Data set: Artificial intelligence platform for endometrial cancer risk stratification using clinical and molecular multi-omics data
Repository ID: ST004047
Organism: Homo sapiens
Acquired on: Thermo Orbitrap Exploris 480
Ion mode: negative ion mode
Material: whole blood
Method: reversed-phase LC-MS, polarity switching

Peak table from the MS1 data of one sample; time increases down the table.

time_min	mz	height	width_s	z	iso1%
7.35	175.113	5.9e5	3	-	-
7.36	194.082	5.1e6	3	1	11
7.36	275.126	1.5e6	7	1	18
7.36	215.165	1.0e6	4	-	-
7.37	249.150	4.1e6	3	1	19
7.37	243.196	2.7e6	3	1	14
7.37	209.118	1.8e6	3	-	-
7.37	401.200	1.6e6	5	1	22
7.37	517.299	1.1e6	11	-	-
7.37	459.296	1.0e6	14	1	31
7.37	255.631	6.9e5	4	2	32
7.37	258.147	6.2e5	7	-	-
7.39	453.301	3.4e6	4	1	31
7.39	121.029	3.2e6	7	-	-
7.39	201.113	1.4e6	4	-	-
7.39	480.279	7.4e5	5	-	-
7.40	611.380	2.6e6	5	1	37
7.40	115.076	2.5e6	4	-	-
7.40	345.165	1.5e6	5	2	36
7.40	285.126	7.7e5	5	-	-
7.40	484.199	6.2e5	8	-	-
7.41	300.254	8.4e5	3	-	-
7.41	563.284	8.2e5	4	1	33
7.41	201.095	6.8e5	3	-	-
7.41	181.123	6.7e5	4	-	-
7.41	433.259	6.7e5	5	1	27
7.41	229.144	5.7e5	4	-	-
7.42	361.202	8.9e5	4	1	28
7.43	598.372	3.3e6	4	1	29
7.43	471.242	3.2e6	5	1	25
7.43	469.880	2.4e6	4	1	18
7.43	524.336	2.0e6	4	1	30
7.43	467.882	1.1e6	4	-	-
7.44	389.270	1.1e6	4	-	-
7.45	580.292	2.8e6	5	1	37
7.46	288.619	5.0e6	7	2	29
7.46	530.310	3.7e6	4	1	27
7.46	583.267	1.8e6	5	1	31
7.46	533.284	1.3e6	4	-	-
7.46	501.289	9.2e5	4	-	-
7.46	506.265	7.7e5	4	-	-
7.46	239.165	7.0e5	4	-	-
7.46	566.277	6.5e5	3	-	-
7.46	556.248	6.4e5	4	-	-
7.46	275.165	6.1e5	5	-	-
7.47	319.228	1.8e6	4	-	-
7.47	251.202	1.7e6	6	1	14
7.47	376.200	1.4e6	7	2	44
7.47	451.177	1.3e6	5	1	24
7.47	454.152	1.3e6	6	-	-
7.47	221.118	6.5e5	3	-	-
7.47	383.190	5.5e5	12	-	-
7.49	241.181	1.1e6	20	-	-
7.49	237.186	6.8e5	4	-	-
7.49	255.115	6.6e5	7	-	-
7.49	209.191	6.5e5	3	-	-
7.50	239.067	8.6e5	5	-	-
7.50	521.274	7.7e5	5	-	-
7.50	328.232	7.2e5	4	-	-
7.51	325.202	9.0e5	6	1	24
7.51	495.260	8.3e5	7	-	-
7.51	485.239	6.8e5	5	-	-
7.51	295.153	5.5e5	4	-	-
7.52	311.223	4.1e6	12	1	19
7.52	121.029	3.1e6	9	-	-
7.52	297.171	1.3e6	4	-	-
7.52	268.639	7.3e5	7	-	-
7.52	449.327	6.0e5	5	1	26
7.52	225.111	5.9e5	4	-	-
7.53	239.126	3.2e6	4	1	14
7.53	343.129	1.2e6	5	-	-
7.53	447.312	1.2e6	5	-	-
7.53	329.174	9.9e5	6	1	26
7.53	349.236	8.4e5	3	-	-
7.53	265.181	6.5e5	6	-	-
7.53	351.184	5.5e5	4	-	-
7.54	271.191	2.1e6	5	1	13
7.54	254.101	1.5e6	3	-	-
7.54	361.237	1.5e6	3	-	-
7.54	237.111	1.5e6	4	-	-
7.54	305.174	1.3e6	6	1	27
7.54	501.322	7.6e5	9	1	37
7.54	429.265	6.4e5	4	-	-
7.54	227.082	6.3e5	3	-	-
7.54	119.947	6.2e5	34	-	-
7.55	323.223	5.4e6	3	1	21
7.55	262.123	4.0e6	5	-	-
7.55	525.253	2.1e6	5	1	37
7.55	331.176	1.4e6	5	2	35
7.55	305.212	1.3e6	3	-	-
7.55	417.301	1.1e6	4	1	36
7.55	371.190	1.1e6	9	-	-
7.55	493.281	8.6e5	4	-	-
7.56	209.118	5.0e6	4	1	15
7.56	243.160	1.2e6	3	-	-
7.56	433.332	6.7e5	3	-	-
7.57	91.022	3.2e6	2	-	-
7.57	319.191	1.5e6	6	1	21
7.57	165.128	8.2e5	4	-	-
7.58	83.025	5.1e6	61	1	5
